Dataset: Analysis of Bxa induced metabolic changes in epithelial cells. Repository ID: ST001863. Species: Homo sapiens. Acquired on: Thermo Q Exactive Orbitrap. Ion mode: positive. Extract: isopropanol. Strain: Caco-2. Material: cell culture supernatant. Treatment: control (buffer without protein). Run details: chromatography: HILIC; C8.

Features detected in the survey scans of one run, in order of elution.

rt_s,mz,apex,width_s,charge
465,415.914,1.7e5,5,1
465,436.953,1.6e5,3,1
465,504.941,1.5e5,3,1
465,646.289,6.4e4,3,1
465,588.902,6.2e4,3,-
465,546.354,4.6e4,4,1
465,719.342,3.2e4,3,1
465,630.315,2.8e4,4,1
465,199.973,2.1e4,4,-
465,488.967,1.2e5,4,1
465,483.902,7.4e4,6,-
465,572.928,6.6e4,4,1
465,510.006,4.3e4,3,-
465,556.954,4.1e4,4,-
465,656.890,3.8e4,3,-
465,640.916,2.8e4,3,-
465,661.955,2.7e4,3,-
465,729.942,2.3e4,3,-
465,593.967,2.2e4,3,-
465,703.368,1.8e4,3,-
465,740.851,1.8e4,4,-
465,494.032,8.6e4,3,1
465,577.994,5.5e4,3,1
465,562.020,5.4e4,3,1
465,645.981,3.8e4,2,-
465,635.072,1.9e4,3,-
466,472.993,5.8e4,4,1
466,630.007,2.5e4,3,-
466,713.969,2.3e4,2,-
466,582.296,1.2e5,3,1
466,247.991,1.0e5,5,-
466,478.058,6.7e4,3,1
466,399.940,6.6e4,5,1
466,584.312,3.5e4,3,1
466,546.046,3.3e4,3,-
466,551.889,2.4e4,4,-
466,315.979,1.5e5,5,1
466,389.031,9.2e4,4,1
466,305.070,3.7e4,4,-
466,462.084,2.8e4,4,-
466,467.927,2.4e4,4,-
466,232.017,2.0e4,9,-
466,457.019,1.9e4,4,-
466,417.872,1.9e4,4,-
466,540.980,1.8e4,3,-
467,644.273,5.2e4,3,1
467,717.326,4.3e4,3,1
467,480.016,2.6e4,3,-
467,490.925,2.1e4,3,-
467,349.885,2.1e4,3,-
467,422.938,1.9e4,2,-
467,544.339,1.6e5,4,1
467,338.976,8.1e4,3,-
467,265.923,4.5e4,3,-
467,701.352,4.1e4,3,1
467,464.042,3.7e4,3,-
467,474.951,3.3e4,4,-
467,548.004,2.0e4,3,-
467,542.939,1.9e4,3,-
467,406.964,6.0e4,3,-
467,628.299,5.2e4,3,1
467,485.860,2.1e4,3,-
467,100.076,2.1e4,23,-
468,323.002,1.7e5,3,1
468,390.990,1.0e5,3,1
468,548.312,8.6e4,3,1
468,333.911,7.8e4,4,-
468,249.949,7.7e4,4,-
468,510.356,5.4e4,4,1
468,401.898,3.4e4,3,-
468,458.977,3.4e4,4,-
468,319.040,2.8e4,6,-
468,335.014,2.4e4,5,-
468,469.886,2.2e4,4,-
468,612.325,1.8e4,4,1
468,317.937,1.6e5,4,1
468,307.028,1.6e5,3,1
468,308.986,9.1e4,3,1
468,375.016,8.2e4,3,1
468,233.975,4.6e4,4,-
468,324.960,3.3e4,3,-
468,392.948,3.1e4,2,-
468,448.069,2.7e4,3,-
468,460.935,2.3e4,2,-
468,443.003,2.1e4,4,-
468,146.118,1.9e4,4,-
468,687.336,1.9e4,2,1
468,176.092,1.3e5,4,1
468,232.058,1.1e5,3,1
468,293.012,1.1e5,3,1
468,291.054,6.0e4,3,-
468,376.974,5.5e4,3,-
468,385.924,3.2e4,5,-
468,450.027,2.9e4,3,-
468,434.053,2.8e4,2,-
468,359.042,2.4e4,4,-
468,444.961,2.3e4,3,-
468,196.064,1.8e4,3,-
469,320.076,6.4e4,4,1
469,277.038,5.3e4,3,-
